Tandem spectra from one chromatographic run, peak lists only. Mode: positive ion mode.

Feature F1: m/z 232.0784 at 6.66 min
45.0572 19
55.0545 20
57.0695 38
68.9972 55
69.0698 62
71.0498 23
81.0697 69
83.0856 100
91.0548 23
93.0707 33
95.0856 18
97.0645 20
100.0752 18
107.0850 41
111.0799 26
115.0390 73
121.1009 25
127.0324 27
143.0337 38
149.1324 65
159.1174 28
166.1588 48
167.1422 29
171.0285 20
183.0283 70
184.1698 18
212.1638 33
230.0957 18

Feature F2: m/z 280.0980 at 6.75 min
57.0698 29
58.0645 26
93.0709 32
94.0720 23
95.0857 24
109.0649 15
109.1007 22
115.0393 41
119.0853 15
123.0426 13
133.0636 16
133.1015 13
143.0349 58
144.0364 25
145.1014 15
149.0232 93
159.1165 12
161.1311 15
171.0280 100
177.0504 13
203.1785 17
213.9228 47
217.0689 15
219.1392 13
219.1742 15
236.9377 17
236.9488 15
280.0964 16

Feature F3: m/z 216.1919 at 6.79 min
55.0544 34
57.0699 11
69.0698 34
79.0539 10
81.0699 27
83.0854 28
86.0602 9
91.0540 13
93.0701 14
95.0853 13
97.0076 15
97.1014 12
105.0696 14
106.9915 92
107.0854 18
109.1014 10
116.9764 69
125.0024 100
130.0071 13
133.1005 19
135.1174 10
148.0185 52
152.9956 11
158.0022 94
159.1178 19
166.0295 15
176.0125 90
183.0285 38

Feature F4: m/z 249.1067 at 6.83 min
55.0534 7
67.0543 7
69.0695 10
81.0692 15
91.0540 9
93.0708 6
105.0690 10
107.0849 16
109.1014 7
119.0851 10
121.1013 9
123.0804 9
143.0867 6
147.1171 15
149.0961 7
166.9584 6
167.0140 6
173.1328 9
178.0845 14
184.9693 22
185.9681 7
189.0847 10
189.1657 7
198.0897 13
207.1745 29
207.9835 9
222.1473 9
249.1094 100

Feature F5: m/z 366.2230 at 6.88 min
60.0442 28
71.0487 100
81.0696 31
84.0806 31
91.0541 24
93.0691 24
105.0694 24
107.0854 34
108.0797 37
122.0955 29
125.0961 25
127.1117 26
129.0697 23
131.0847 29
133.1006 31
147.1169 23
153.1264 47
166.9944 26
169.1457 25
210.1117 48
224.1277 34
226.1063 39
233.1153 43
234.1852 27
309.1109 28
322.2720 25
327.1201 85
348.2167 37

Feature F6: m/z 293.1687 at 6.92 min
81.0697 12
87.0453 8
91.0538 9
93.0710 7
95.0871 11
105.0700 20
107.0862 8
121.1012 18
123.1158 7
129.0707 7
135.0807 7
147.1167 19
148.9838 8
150.0909 7
157.0490 44
165.0912 10
166.1590 11
166.9960 13
173.1324 17
175.1468 8
193.1220 7
235.1697 17
250.1447 44
251.0485 8
251.1270 13
251.1468 13
251.1615 16
293.1717 100

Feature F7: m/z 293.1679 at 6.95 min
57.0694 10
81.0699 8
95.0859 10
105.0700 9
107.0856 10
109.0659 13
109.1003 16
119.0848 10
121.1015 9
131.0869 10
143.0335 10
145.1006 20
147.1168 11
148.9855 11
157.0501 25
159.1152 9
165.0941 9
166.9946 10
173.1308 10
182.9901 11
199.1471 9
235.1697 11
250.1430 43
251.0898 9
251.1483 8
251.1601 21
291.1568 11
293.1714 100

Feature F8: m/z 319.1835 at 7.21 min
71.0487 4
81.0691 12
91.0538 16
93.0693 5
95.0860 7
105.0693 5
107.0856 6
109.1007 12
119.0855 6
121.0638 4
121.1006 6
143.0855 4
145.1010 4
147.1169 8
155.0847 5
157.1009 4
159.1175 7
183.1164 6
197.1319 5
199.1109 4
199.1481 5
201.1633 11
219.1017 7
226.2163 8
277.1771 6
279.1528 4
303.1946 4
319.1871 100

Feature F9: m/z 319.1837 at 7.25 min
69.0709 3
81.0688 4
91.0536 11
93.0697 4
95.0852 6
99.0443 4
105.0701 4
107.0850 4
109.1006 4
119.0847 5
121.1004 6
123.1155 6
131.0851 4
133.1010 6
143.0850 4
145.1013 4
157.1012 7
159.1163 4
171.1165 3
181.1006 4
183.1749 7
185.1322 4
197.1320 4
199.1476 3
201.1635 10
277.1771 9
303.1945 4
319.1882 100

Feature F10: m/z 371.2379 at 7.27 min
81.0698 28
93.0705 15
95.0854 16
99.0440 20
107.0859 16
109.1010 18
123.1167 33
131.0853 19
145.1012 19
147.1167 21
153.0540 16
157.1009 24
161.1328 16
163.1480 24
171.0646 26
187.0758 21
193.0860 23
197.1328 14
201.0906 32
201.1639 25
229.1225 58
243.1381 36
285.1855 78
286.1885 16
303.1954 100
304.2001 19
321.2056 25
337.2002 22

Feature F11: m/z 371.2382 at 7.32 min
81.0702 49
99.0447 25
105.0696 25
107.0852 24
109.1005 28
121.1009 23
123.1160 55
127.0386 22
133.1002 23
145.0493 24
145.1012 36
147.1166 41
149.1317 27
157.1010 29
159.1166 23
163.1479 31
171.0648 27
193.0849 32
201.0911 35
201.1629 29
207.1002 26
229.1223 84
243.1372 81
285.1855 87
286.1876 29
303.1952 100
321.2051 27
337.2004 30

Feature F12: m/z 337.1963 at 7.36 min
69.0698 36
71.0488 63
81.0698 65
91.0542 30
93.0702 41
95.0857 41
105.0695 56
107.0855 38
109.1009 50
119.0847 33
121.1010 29
131.0852 41
133.1010 51
135.1169 36
143.0851 32
145.1015 50
147.1166 100
155.0855 27
157.1009 34
159.1171 66
161.1326 33
163.1478 30
183.1165 29
197.1325 28
199.1486 52
201.1637 45
219.1010 37
247.1324 30

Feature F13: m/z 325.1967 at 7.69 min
79.0542 21
81.0697 24
91.0542 9
93.0701 43
95.0853 11
97.0649 8
107.0488 9
107.0852 24
109.1009 8
121.1009 14
125.0593 35
131.0851 13
135.0440 9
147.1161 9
149.1324 79
150.1358 13
153.0545 100
154.0576 10
167.1430 8
169.1009 9
171.0651 40
187.1475 9
189.1631 8
215.1067 36
229.1226 10
233.1173 20
271.1691 27
289.1799 24

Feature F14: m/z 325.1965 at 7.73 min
69.0696 7
79.0540 24
81.0695 22
93.0700 42
95.0858 10
97.0648 10
107.0490 8
107.0856 18
121.1009 11
123.1165 7
125.0595 32
131.0853 8
135.0439 9
147.1164 7
149.1322 73
150.1357 10
153.0545 100
154.0576 9
169.1010 8
171.0650 38
187.1484 9
215.1063 34
229.1223 14
233.1168 19
271.1692 27
272.1719 7
289.1801 26
290.1827 7

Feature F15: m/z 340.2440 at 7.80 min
69.0700 10
81.0696 15
85.0280 12
93.0699 10
95.0858 12
105.0693 17
107.0851 11
109.1014 16
119.0854 9
121.1010 11
123.1165 15
131.0853 8
133.1011 25
147.1167 38
149.1320 20
153.0546 36
161.1320 19
171.0652 13
201.1640 13
203.1796 100
204.1830 18
215.1069 10
249.1484 13
287.2011 14
289.1808 15
303.1957 10
305.2103 13
307.1906 13

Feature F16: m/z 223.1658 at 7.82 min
55.0540 24
57.0698 10
67.0535 14
69.0697 26
79.0541 18
81.0699 52
83.0491 100
83.0850 12
91.0547 12
93.0701 47
95.0855 34
97.0645 33
105.0697 15
107.0854 25
109.0645 12
109.1011 17
111.0800 9
119.0852 18
121.1010 22
123.0802 39
137.0960 20
139.0495 11
145.1007 11
147.1171 12
148.0554 23
149.0956 12
157.0606 69
180.0771 11

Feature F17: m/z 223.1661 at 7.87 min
55.0542 17
57.0697 9
67.0542 14
69.0695 27
79.0542 18
81.0697 39
83.0490 100
83.0856 13
91.0546 12
93.0700 23
95.0854 32
97.0643 21
105.0697 16
107.0852 21
109.1012 13
119.0849 13
121.1011 18
123.0805 28
123.1165 8
137.0959 17
139.0495 14
145.1007 9
147.1166 10
148.0553 26
149.0230 39
149.0959 13
157.0608 67
180.0760 8

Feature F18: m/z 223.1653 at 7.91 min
55.0539 4
67.0537 6
69.0696 6
79.0539 6
81.0698 21
83.0489 23
91.0545 4
93.0697 10
95.0854 11
97.0645 6
97.9683 4
105.0698 6
107.0854 9
109.1008 4
119.0855 6
121.0281 4
121.1012 5
123.0799 5
130.0448 3
137.0954 5
139.0499 7
141.9586 4
147.1169 8
148.0556 15
149.0231 100
150.0268 10
157.0606 38
167.0334 4

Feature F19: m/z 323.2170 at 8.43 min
69.0695 49
79.0541 38
81.0697 57
91.0541 35
93.0699 46
95.0854 43
98.9838 51
105.0696 37
107.0851 43
109.1008 35
117.0694 42
119.0853 51
121.1008 45
133.1008 35
143.0852 34
145.1005 33
147.1163 79
149.1319 39
157.1006 78
175.1110 34
177.0907 41
185.1320 32
193.1216 61
203.1061 72
203.1791 67
221.1168 100
231.1376 33
287.1999 43

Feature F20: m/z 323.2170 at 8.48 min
69.0696 57
79.0538 44
81.0695 66
91.0542 35
93.0699 52
95.0853 45
105.0695 35
107.0855 44
109.1007 32
117.0693 40
119.0851 40
121.1006 34
133.1008 30
143.0850 29
145.1006 32
147.1162 68
149.1318 34
157.1005 66
177.0905 34
185.1320 38
193.1216 66
201.1632 30
203.1058 65
203.1788 55
221.1167 100
231.1373 34
241.1946 33
287.1999 48

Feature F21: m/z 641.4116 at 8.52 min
107.0851 19
119.0850 19
121.1007 30
125.0956 17
133.1007 16
145.1005 15
149.0956 24
151.0748 16
157.1005 24
159.1164 18
163.1113 15
165.0904 36
171.1161 20
183.1163 17
197.1319 19
203.1425 39
207.1374 19
209.1321 16
215.1424 22
221.1531 100
222.1566 15
223.1474 17
251.1788 16
263.1787 20
323.1998 15
549.3569 96
550.3597 32
641.4193 55

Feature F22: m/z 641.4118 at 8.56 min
107.0852 23
119.0851 22
121.1009 29
125.0957 18
133.1008 17
145.1007 16
149.0956 23
151.0749 16
157.1008 24
159.1163 18
163.1113 16
165.0906 34
171.1163 22
183.1164 18
197.1320 18
203.1426 40
207.1374 18
209.1322 16
215.1425 22
221.1531 100
223.1476 19
251.1789 16
263.1789 19
281.1896 15
323.2003 15
549.3571 95
550.3606 35
641.4197 56

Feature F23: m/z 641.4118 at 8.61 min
93.0698 16
107.0851 23
119.0852 21
121.1007 29
125.0956 20
133.1008 16
145.1007 16
149.0956 25
151.0748 17
157.1006 24
159.1163 18
163.1112 15
165.0905 36
171.1162 20
183.1162 18
197.1320 19
203.1425 40
207.1375 19
209.1318 17
215.1426 23
221.1530 100
223.1478 18
251.1790 16
263.1790 18
281.1894 15
549.3569 93
550.3607 32
641.4194 56

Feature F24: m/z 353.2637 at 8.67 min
55.0538 12
67.0539 47
69.0692 15
71.0852 11
79.0538 22
81.0694 100
83.0851 11
93.0698 30
95.0854 47
107.0851 30
109.1011 29
119.0852 14
121.1009 24
123.1160 21
133.1010 17
135.1167 26
145.1004 14
147.1161 21
149.1318 30
159.1162 16
161.1321 13
163.1476 21
173.1319 17
187.1482 11
201.1636 13
243.2106 14
261.2211 72
262.2244 15

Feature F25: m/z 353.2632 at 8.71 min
67.0538 55
69.0698 19
79.0539 37
81.0696 100
89.0605 15
93.0696 53
95.0851 83
107.0854 44
109.1009 39
119.0847 21
121.1005 43
123.1159 30
131.0845 21
133.1007 21
135.1162 54
145.1005 28
147.1152 31
149.1323 33
159.1161 25
161.1318 22
163.1481 29
173.1322 24
175.1481 17
177.1625 16
187.1481 20
243.2099 30
261.2213 98
262.2237 27

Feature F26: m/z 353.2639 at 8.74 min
67.0538 60
69.0702 15
79.0541 47
81.0697 91
83.0854 16
91.0537 16
93.0696 59
95.0852 54
105.0704 16
107.0851 50
109.1012 34
119.0854 21
121.1007 33
123.1161 23
131.0856 19
133.1008 21
135.1166 42
145.1013 23
147.1170 20
149.1325 33
159.1163 26
161.1321 20
163.1476 28
173.1322 22
175.1477 13
243.2104 28
261.2210 100
262.2239 22

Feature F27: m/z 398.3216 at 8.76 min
57.0331 10
69.0696 26
79.0539 10
81.0695 100
83.0856 18
93.0699 29
95.0855 43
105.0696 27
107.0855 23
109.1009 44
119.0852 29
121.1008 22
123.1164 18
133.1012 17
135.1166 17
145.1008 15
147.1165 26
149.1321 16
159.1164 17
161.1324 17
163.1470 10
173.1317 16
175.1480 10
187.1475 11
189.1634 19
201.1637 11
215.1790 18
271.2420 18

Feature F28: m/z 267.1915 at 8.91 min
55.0539 9
67.0538 9
69.0696 9
79.0541 11
81.0696 100
82.0730 6
93.0699 16
95.0854 13
99.0438 6
99.0803 24
105.0695 7
107.0854 10
109.0646 19
119.0852 18
121.1010 24
133.1010 12
135.1165 13
141.0907 14
147.1163 6
149.1320 5
157.1011 7
159.1165 16
173.1322 5
175.1113 6
175.1480 17
177.1273 8
189.1639 5
199.1483 7

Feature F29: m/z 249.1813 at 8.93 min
55.0540 11
69.0698 10
73.0645 8
79.0542 5
81.0696 22
83.0489 18
83.0856 4
91.0542 5
93.0696 12
95.0856 14
105.0698 9
107.0848 9
119.0854 19
121.1010 13
123.0801 42
133.1006 20
135.1160 4
137.1317 5
147.1161 11
149.1321 4
151.1114 8
161.0961 9
165.1273 4
175.1113 4
175.1479 19
189.1636 20
207.1741 100
208.1774 20

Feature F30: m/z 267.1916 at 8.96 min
55.0539 11
67.0539 8
69.0697 9
79.0538 9
81.0697 100
82.0733 6
93.0701 19
95.0855 20
99.0802 22
105.0695 9
107.0853 12
109.0645 17
119.0851 19
121.1007 23
133.1008 16
135.1166 13
141.0907 13
147.1163 6
149.1320 8
157.1011 8
159.1165 19
171.1163 6
173.1326 7
175.1114 7
175.1480 21
177.1272 14
189.1634 7
199.1479 8

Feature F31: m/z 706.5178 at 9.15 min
184.0733 1
401.2658 2
402.2724 1
402.2859 1
420.2944 1
522.3802 1
704.5110 2
706.5259 100

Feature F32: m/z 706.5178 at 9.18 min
401.2660 1
402.2851 1
522.3775 1
704.5108 1
706.5258 100

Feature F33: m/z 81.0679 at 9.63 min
51.0224 7
53.0015 3
53.0381 33
54.0421 3
55.0546 9
63.9976 3
65.0379 3
66.0466 10
77.0384 9
78.0406 2
79.0539 83
81.0700 100

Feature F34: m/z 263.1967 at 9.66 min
55.0539 12
67.0536 12
69.0695 42
79.0541 28
81.0694 55
83.0849 15
91.0540 27
93.0697 63
95.0854 35
105.0697 57
107.0854 36
109.1007 24
119.0853 100
121.0646 39
121.1008 31
123.1167 21
133.1011 59
135.1170 22
145.1012 17
147.1167 92
149.1324 20
161.0958 66
161.1325 25
179.1065 88
201.1633 15
203.1790 53
205.1961 15
207.1376 21

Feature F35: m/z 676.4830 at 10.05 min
81.0694 1
109.1010 1
387.2866 4
388.2901 1
420.2505 1
438.2617 1
456.3694 1
474.3784 1
674.4753 1
676.4915 100

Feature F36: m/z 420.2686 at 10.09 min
67.0538 29
69.0696 57
79.0537 31
81.0694 64
91.0541 30
93.0695 36
95.0853 40
105.0695 26
107.0850 22
109.1008 100
119.0850 24
125.0593 23
131.0853 27
145.1004 22
157.1005 41
159.1162 23
173.0959 28
175.1110 75
175.1476 35
187.1112 24
199.1110 22
201.1271 26
201.1634 27
213.1265 25
227.1427 33
265.1944 27
283.2050 89
301.2157 44

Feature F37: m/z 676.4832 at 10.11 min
69.0699 1
81.0697 1
83.0854 1
109.1009 2
121.1008 1
149.1320 1
213.1273 1
259.1906 1
283.2050 1
313.2744 1
387.2882 1
420.2509 1
438.2605 1
456.3672 1
474.3802 1
497.4196 1
674.4760 2
676.4915 100

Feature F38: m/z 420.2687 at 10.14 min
67.0539 32
69.0694 77
79.0539 40
81.0695 83
91.0543 37
93.0698 38
95.0854 48
105.0695 23
107.0851 22
109.1008 100
119.0852 36
125.0590 26
131.0849 29
133.1003 24
145.1008 33
157.1011 41
159.1163 25
173.0953 33
173.1325 23
175.1114 92
175.1480 38
201.1264 28
201.1637 32
213.1268 28
227.1426 38
265.1948 26
283.2049 100
301.2160 42

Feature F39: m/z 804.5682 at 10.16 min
184.0727 5
333.2420 1
502.3526 3
503.3570 1
520.3627 2
521.3673 1
784.6078 5
785.6111 3
786.6143 1
800.6050 2
801.6072 3
802.5482 1
802.6183 7
804.5775 100

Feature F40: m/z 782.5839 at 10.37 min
184.0736 1
478.3523 1
496.3634 1
504.3676 1
522.3794 1
780.5786 3
782.5937 100

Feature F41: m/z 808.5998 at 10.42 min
504.3683 1
522.3785 1
806.5934 5
808.6095 100

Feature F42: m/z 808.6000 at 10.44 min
504.3682 1
522.3788 1
806.5933 3
808.6094 100

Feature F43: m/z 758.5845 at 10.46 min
756.5784 1
758.5936 100

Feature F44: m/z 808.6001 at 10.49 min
504.3685 2
522.3788 1
806.5937 3
808.6096 100

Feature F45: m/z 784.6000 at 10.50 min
480.3683 1
522.3791 1
782.5940 3
784.6097 100

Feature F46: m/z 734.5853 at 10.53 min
732.5778 14
734.5935 100

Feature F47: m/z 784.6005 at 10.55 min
480.3686 1
504.3679 1
522.3791 1
782.5937 4
784.6093 100

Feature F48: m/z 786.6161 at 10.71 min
482.3838 1
522.3790 1
784.6092 3
786.6252 100

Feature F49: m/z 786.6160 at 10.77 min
482.3840 1
504.3683 1
522.3790 1
784.6088 4
786.6248 100

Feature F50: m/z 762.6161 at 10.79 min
456.3680 1
474.3789 1
759.5963 1
760.6091 38
762.6246 100

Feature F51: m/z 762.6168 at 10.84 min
305.2108 1
335.2578 5
336.2608 1
456.3681 1
474.3785 1
506.3839 1
759.5974 1
760.6092 32
762.6247 100

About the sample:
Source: Taonia atomaria
Acquired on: LCMS q-TOF
Preparation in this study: Thallus parts dipped 5 s in MeOH, dried under N2, redissolved in MeOH; UHPLC Kinetex Phenyl-Hexyl column, Bruker QToF Impact II, positive ESI.
Study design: Surface metabolome of the brown alga Taonia atomaria was compared between basal, median and apical thallus parts sampled at two sites. Surface extracts were made by a 5 s methanol dip and analysed by LC-QToF MS in positive mode.
Material: thallus surface
Extract: methanol surface dip (5 s)
Project: Taonia atomaria intrathallE project LCMS pos
Repository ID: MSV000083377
